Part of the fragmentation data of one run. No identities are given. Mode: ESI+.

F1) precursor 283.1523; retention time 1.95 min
S, 50-100%: 283.1505
M, 10-50%: 151.1442 154.0904 157.0851 163.1456 167.1040 177.0508 181.1583 193.1204 225.2143 227.1980 265.2175 281.1243
W, 0-10%: 97.0984 203.0732 230.1543 239.0386 266.1410

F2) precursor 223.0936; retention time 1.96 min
S, 50-100%: 223.0968
M, 10-50%: 200.9727
W, 0-10%: 171.0098 182.1293 205.0974 206.9759

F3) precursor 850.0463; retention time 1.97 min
S, 50-100%: 808.0018
M, 10-50%: 809.0079 850.0505
W, 0-10%: 199.0690 241.1286 291.0861 295.0188 338.9305 340.9316 391.9383 431.9503 471.9686 474.9436 543.9640 584.0082 589.7322 675.9666 716.1627

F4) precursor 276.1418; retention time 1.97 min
S, 50-100%: 162.0394 276.1429
M, 10-50%: 88.0376 97.0630 112.0724 116.0355 216.0370 221.1180 234.1705 236.0662 239.1629 255.0561 257.2471 257.9671
W, 0-10%: 225.1115 233.0556

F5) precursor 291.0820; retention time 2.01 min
S, 50-100%: 139.0388
M, 10-50%: 123.0467 147.0442 165.0572
W, 0-10%: 124.0567 140.0405 151.0406 161.0688 163.0428 176.0488 179.0695 181.0242 205.1049 207.0554 207.0775 209.1395 249.0750 272.1521

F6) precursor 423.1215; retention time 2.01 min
S, 50-100%: 291.0784
M, 10-50%: 123.0416 139.0281 165.0497 291.0400
W, 0-10%: 143.0475 151.0349 163.0381 180.0691 207.0517 223.0809 225.1042 273.0628 292.0846 292.1033 330.0129 331.2026 337.0424

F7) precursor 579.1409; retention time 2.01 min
S, 50-100%: 247.0720 275.0771 287.0745 289.0830 301.0804 409.1067 411.1056
M, 10-50%: 127.0460 203.0457 233.0545 257.0522 261.0923 271.0702 272.0813 289.0330 291.0972 427.1165 489.1501

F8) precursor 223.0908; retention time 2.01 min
S, 50-100%: 223.0936
M, 10-50%: 103.0757 143.0036
W, 0-10%: 159.9661

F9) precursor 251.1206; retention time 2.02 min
S, 50-100%: 251.1230
M, 10-50%: 207.0771
W, 0-10%: 191.0650 217.1024 226.9848 235.0975 241.1314 245.9656

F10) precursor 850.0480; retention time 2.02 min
S, 50-100%: 808.0101 850.0566
M, 10-50%: 675.9885 809.0153
W, 0-10%: 105.0726 195.1023 250.9295 272.9278 299.9337 317.9456 325.2109 346.9495 359.0060 451.9617 523.9590 543.9571 635.9744 810.0379

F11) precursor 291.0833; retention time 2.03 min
S, 50-100%: 139.0370 291.0827
M, 10-50%: 123.0415 165.0522 207.0648 273.0728
W, 0-10%: 95.0492 130.0489 140.0402 147.0468 151.0396 153.0488 161.0602 162.0593 166.0611 179.0697 181.0447 208.0656

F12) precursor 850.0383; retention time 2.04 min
S, 50-100%: 807.9931
M, 10-50%: 675.9736 850.0436
W, 0-10%: 228.9058 245.9351 248.9067 256.9608 352.0718 371.0720 451.9513 471.9491 503.1554 546.9519 563.9581 583.9683 655.9752 676.9778 808.9913

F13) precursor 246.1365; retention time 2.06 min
S, 50-100%: 86.0949 132.0290
M, 10-50%: 82.0734 96.0091 104.0353 137.0995 151.0707 153.0942 161.0636 170.1242 188.0704 199.1765 200.1277 209.1468 211.1317 228.1180 229.1124
W, 0-10%: 165.0606

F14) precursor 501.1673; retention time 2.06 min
S, 50-100%: 101.0595 283.1733 284.9834 299.0685 303.1321 337.0743 383.0616 433.0800 499.0642
M, 10-50%: 86.1047 190.1548 214.0180 285.0989 285.1439 291.0144 301.0980 441.1316 458.1821

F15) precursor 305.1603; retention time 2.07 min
S, 50-100%: 305.1569
M, 10-50%: 137.0604
W, 0-10%: 90.0469 91.0540 137.0079 138.0652 190.0392 191.1345 205.0991 224.9620 242.8876 253.0780 259.1055 265.1412 289.0998 289.2627 303.0820 303.0964

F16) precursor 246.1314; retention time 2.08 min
S, 50-100%: 132.0258
M, 10-50%: 127.1026 133.0371 135.0761 149.0865 153.0896 174.9921 187.0914 187.1248 191.1328 199.1213 200.1281 210.1023 211.1254 217.0346 227.0979 228.1262
W, 0-10%: 182.1398

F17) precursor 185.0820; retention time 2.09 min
S, 50-100%: 153.0475 154.0537 163.1065
M, 10-50%: 125.0539 141.9742 159.0219 167.1029 169.9773 181.1180

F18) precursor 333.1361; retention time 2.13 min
S, 50-100%: 137.0577 167.0658
M, 10-50%: 95.0468 149.0567 150.0202 150.0547 163.0596 168.0721 179.0666 188.0646 189.0645 225.0606 238.9960 239.2282 246.0027 257.0936 303.1199 331.1769

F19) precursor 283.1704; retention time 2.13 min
S, 50-100%: 96.0976 121.0607 133.0874 173.0441 215.0623 273.1011 274.1272
M, 10-50%: 89.0631 97.1106 109.0994 175.1304 207.1748 224.0927 225.0911 225.2449 243.1352 252.2469 265.2409

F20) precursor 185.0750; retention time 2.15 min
S, 50-100%: 154.0586
M, 10-50%: 108.0904 125.0553 139.9930 149.1360 153.0502 153.0664 157.1043 163.1197 169.0922

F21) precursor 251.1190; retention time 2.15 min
S, 50-100%: 117.0809 180.1171 187.9593 201.0934 234.1003
M, 10-50%: 133.9639 160.0675 181.0395 214.9991 229.0535

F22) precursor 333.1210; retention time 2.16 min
S, 50-100%: 167.0691 333.1161
M, 10-50%: 106.0341 123.0891 137.0576 149.0569 177.0915 185.0780 198.0448 201.1237 218.0934 227.0726 271.0957 279.1102 281.1249 288.1137 299.1554 317.3060

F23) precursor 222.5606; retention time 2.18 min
S, 50-100%: 127.0810 133.0649 183.0795 188.9785 213.0443
M, 10-50%: 97.9928

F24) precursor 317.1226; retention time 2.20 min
S, 50-100%: 197.0802 209.0791 281.0992
M, 10-50%: 167.0688 178.0583 179.0411 182.0557 185.0748 193.0815 194.0617 210.0910 213.1109 227.0910 228.0978 235.0601 251.0897 263.0861 282.1050

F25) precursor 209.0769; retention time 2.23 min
S, 50-100%: 209.0761
M, 10-50%: 95.0862 102.0617 115.0399 119.0171 149.0530 178.0644 191.1102
W, 0-10%: 107.0696 165.0795 181.0875

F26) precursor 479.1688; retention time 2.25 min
S, 50-100%: 185.0785 209.0785 227.0927
M, 10-50%: 167.0693 178.0580 186.0834 194.0524 195.0678 197.0810 251.0945 263.1012 281.0965 293.0956 299.1099 311.1095 317.1171
W, 0-10%: 115.0373 179.0286

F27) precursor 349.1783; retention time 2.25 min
S, 50-100%: 185.0809 349.1830
M, 10-50%: 186.0820
W, 0-10%: 113.0697 153.0524 154.0594 162.0423 170.0608 173.0779 177.0727 187.0808 211.0694 211.1014 215.1344 217.0766 225.0914 286.1431 312.1911

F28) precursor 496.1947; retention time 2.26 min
S, 50-100%: 185.0777
M, 10-50%: 186.0786 197.0814 227.0823 281.1070 299.1237 317.1121 317.1299
W, 0-10%: 115.0377 137.0569 170.0629 203.0277 205.0506 209.0750 259.0665 265.0782 347.1209 496.1931

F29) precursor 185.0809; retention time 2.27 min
S, 50-100%: 185.0828
M, 10-50%: 153.0556
W, 0-10%: 83.0894 100.0453 111.0421 113.9700 125.0618 127.0897 128.9515 154.0614 159.9669 170.0579

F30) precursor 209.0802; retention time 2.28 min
S, 50-100%: 95.0451 99.0426 147.0421 154.9873 178.0557 191.1315 191.1650 194.0562

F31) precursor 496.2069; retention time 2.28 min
S, 50-100%: 185.0777
M, 10-50%: 154.0681 186.0873 209.0870 224.1161 227.0873 230.0964 251.1269 263.0846 267.1606 281.1039 283.1464 299.1070 309.1349 317.1201 347.1340
W, 0-10%: 197.0842 223.0904

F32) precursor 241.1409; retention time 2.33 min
S, 50-100%: 241.1436
M, 10-50%: 85.0636 151.0789 157.0797 183.1041 216.0596 225.1486 235.0243
W, 0-10%: 95.0876 123.1202 130.0976 132.1029 135.0829 178.9975 200.0575 201.2036 207.1447 225.1186

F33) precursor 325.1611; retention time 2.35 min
S, 50-100%: 325.1588
M, 10-50%: 121.0404 127.0372 167.1336 170.0654 223.0759 285.2227 305.1336 309.1542 323.1443 323.1961
W, 0-10%: 133.0896 144.1188 155.0766 173.1551 196.0397 240.0356 283.1479

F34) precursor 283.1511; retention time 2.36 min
S, 50-100%: 283.1490
M, 10-50%: 265.1354
W, 0-10%: 111.0394 116.0755 121.0565 167.1456 186.1548 208.0833 209.1119 225.0894 225.2148 231.1293 243.2383 247.1049 265.1026 266.1428 281.1240 281.1853

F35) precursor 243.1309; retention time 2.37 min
S, 50-100%: 243.1322
M, 10-50%: 93.0308 179.1427 197.1251 219.0916
W, 0-10%: 86.0935 107.0665 125.0863 132.0990 134.9380 140.1173 171.0955 177.9782 182.0986 192.9989 207.1398 225.1179 226.1478

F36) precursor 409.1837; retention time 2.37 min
S, 50-100%: 407.1540 407.1891
M, 10-50%: 159.1234 165.0889 184.1055 186.1031 187.1206 192.0770 217.0935 219.0267 231.0960 249.0865 265.1040 288.1804 349.1801 350.1744 351.1849 369.1370

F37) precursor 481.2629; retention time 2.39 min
S, 50-100%: 123.0400 127.0413 133.0576 164.0689 196.0802 241.0721 251.1203 273.0538 297.1122 315.1124 323.0790 429.1997 465.1684 465.2366 479.1892 479.2272
M, 10-50%: 132.0966 265.1018

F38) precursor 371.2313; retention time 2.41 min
S, 50-100%: 371.2285
M, 10-50%: 133.0867 177.1114 369.1396 369.1891
W, 0-10%: 87.0457 89.0561 143.1169 175.1085 183.1016 191.0709 193.1631 204.1042 233.0668 271.1303 294.0773 322.1246 327.2130

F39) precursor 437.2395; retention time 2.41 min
S, 50-100%: 437.2431
W, 0-10%: 131.0921 139.0571 211.0743 214.1208 237.1140 237.1840 240.1205 249.1160 253.1490 262.0676 279.1358 281.1825 304.1072 319.1461 327.1754 404.1713 435.1641

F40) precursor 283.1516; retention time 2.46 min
S, 50-100%: 283.1505
W, 0-10%: 111.0432 127.0762 139.0688 151.0428 207.1002 221.1648 228.1079 233.2228 243.2374 246.2325 247.1410 264.1136 265.1380 266.1299 267.1137 281.1253 281.1660

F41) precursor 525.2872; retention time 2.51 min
S, 50-100%: 525.2817
M, 10-50%: 181.0394 181.0594 185.1022 220.1039 236.1539 255.1250 295.1595
W, 0-10%: 185.0828 196.0748 227.0880 283.1183 289.1514 337.1228 347.1891 366.1404 391.1286 416.0903

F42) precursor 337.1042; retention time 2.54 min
S, 50-100%: 337.1035
W, 0-10%: 181.1234 199.0975 200.1016 203.1064 211.1335 222.0754 225.1721 249.1082 251.1558 255.0629 258.1269 277.1140 283.1544 291.1411 300.3365 335.0501 335.1229

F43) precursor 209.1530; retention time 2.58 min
S, 50-100%: 95.0844 109.0992 127.0720 173.1319 191.1443
M, 10-50%: 93.0746 99.0413 111.0793 124.0813 126.1331 147.1136 174.1340 191.1205
W, 0-10%: 152.1113

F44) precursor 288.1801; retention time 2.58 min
S, 50-100%: 174.0781 288.1823
M, 10-50%: 99.0779 128.0755 153.0046 167.0673 178.0748 181.0913 217.1209 218.0398 223.0533 227.1292 242.1739 251.1224 251.1617 252.1361 261.1026 286.1371

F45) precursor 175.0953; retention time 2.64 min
S, 50-100%: 175.0938
M, 10-50%: 157.0835
W, 0-10%: 83.0858 95.0828 109.0701 111.0774 112.0833 113.0574 113.0936 129.0945 129.9011 133.1029 158.0857

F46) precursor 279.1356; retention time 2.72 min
S, 50-100%: 199.0782 211.0748 225.0909
M, 10-50%: 95.0830 120.0797 135.0834 147.1022 160.0862 163.0803 206.0911 219.1321 224.0747 225.1401 226.0887 236.0828 237.0870 267.0854 277.0983

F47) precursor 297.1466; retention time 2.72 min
S, 50-100%: 237.0928 257.2482 277.1162 278.1178 279.1350 295.1261 295.1553
M, 10-50%: 131.0537 161.1019 199.0774 211.0915 212.0778 217.1412 237.2348 239.1194 249.1064 253.0910 254.0855

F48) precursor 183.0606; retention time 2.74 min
S, 50-100%: 183.0623
M, 10-50%: 97.9684 131.9758 132.9784 155.0652 157.0253 159.9767
W, 0-10%: 140.9586 149.9809 172.0636 177.9750

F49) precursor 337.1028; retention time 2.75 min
S, 50-100%: 76.0396 109.0154 114.0817 136.0696 151.0943 165.0582 165.1016 175.1035 184.1001 188.0631 205.0691 219.0264 222.0660 237.0100 242.0872 268.1074 293.1480 335.1446

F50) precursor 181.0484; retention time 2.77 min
S, 50-100%: 110.0302 135.0659 145.0791 153.0439 153.0603 159.9609 171.0136 172.0673
M, 10-50%: 171.0796

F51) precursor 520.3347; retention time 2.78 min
S, 50-100%: 177.1103 503.3001
M, 10-50%: 89.0573 133.0853 134.0878 219.0992 281.1393 504.3125 518.2910
W, 0-10%: 107.0654 147.0639 186.0804 220.0819 222.0707 267.1552 289.1451 295.1772 304.0709

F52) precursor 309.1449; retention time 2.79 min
S, 50-100%: 89.0602 99.0800 143.1175 153.0500 165.0998 173.0364 181.0530 190.1429 211.0810 254.0736 265.1571 273.1891 277.1558 279.0230 291.0138 293.1563 307.1607 307.1952

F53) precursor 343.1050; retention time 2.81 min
S, 50-100%: 181.0462
M, 10-50%: 182.0481
W, 0-10%: 97.0286 132.0995 140.0409 141.0882 155.0643 163.0749 173.0746 193.0400 199.0453 199.0715 213.1525 253.0854 283.0728 306.0790 325.0841 341.1828

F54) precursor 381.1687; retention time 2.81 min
S, 50-100%: 153.0437 161.0963 232.1860 249.1180 265.1139 306.1522 325.1682 379.1868
M, 10-50%: 97.1057 125.0562 150.0947 167.0751 178.1055 207.0663 283.1168 297.1250 334.1371 363.1821

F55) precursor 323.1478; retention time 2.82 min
S, 50-100%: 323.1476
M, 10-50%: 125.1408 130.0907 161.0838 177.0505 181.0506 208.0207 219.1111 221.1081 222.9112 287.1599 306.1819 308.1851 321.1428 321.2002
W, 0-10%: 170.0773 178.0873 197.0862

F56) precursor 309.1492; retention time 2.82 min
S, 50-100%: 307.1571
M, 10-50%: 95.0873 121.0393 137.0665 147.1261 151.0512 167.1451 171.0941 183.1082 211.0856 220.1080 269.2568 275.1555 277.2319 291.1343 293.1300 307.1112 309.1479

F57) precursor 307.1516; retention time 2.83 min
S, 50-100%: 307.1495
M, 10-50%: 181.0492
W, 0-10%: 103.0372 104.0373 142.0684 145.0424 165.0910 181.1160 200.9878 213.1633 223.1112 233.0196 235.0474 246.1316 272.1578 289.1393 291.1574 305.1363

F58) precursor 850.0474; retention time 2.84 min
S, 50-100%: 808.0011
M, 10-50%: 181.0525 249.1167 543.9561 563.1672 675.9839 809.0030 850.0563
W, 0-10%: 219.0582 229.1284 295.1651 367.2047 370.1084 428.1595 451.9463 523.9597 542.2347 575.2101

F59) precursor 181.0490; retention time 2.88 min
S, 50-100%: 181.0471
M, 10-50%: 171.0675
W, 0-10%: 97.0824 111.0407 121.1039 141.9648 142.0437 159.9804 163.0757 171.0285

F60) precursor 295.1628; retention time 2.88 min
S, 50-100%: 131.0881 133.0598 139.0513 177.9990 277.1369 279.1125 279.1442 293.1577
M, 10-50%: 93.0735 125.0574 140.0623 163.0790 165.0965 165.1224 213.1287 255.2481 259.1655 268.9843

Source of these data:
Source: Homo sapiens
Acquired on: maXis
Preparation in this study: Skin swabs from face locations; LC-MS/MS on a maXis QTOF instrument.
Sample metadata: treatment: no cleanser (washout, water only); material: facial skin swab; time: end of washout, week 4
Dataset: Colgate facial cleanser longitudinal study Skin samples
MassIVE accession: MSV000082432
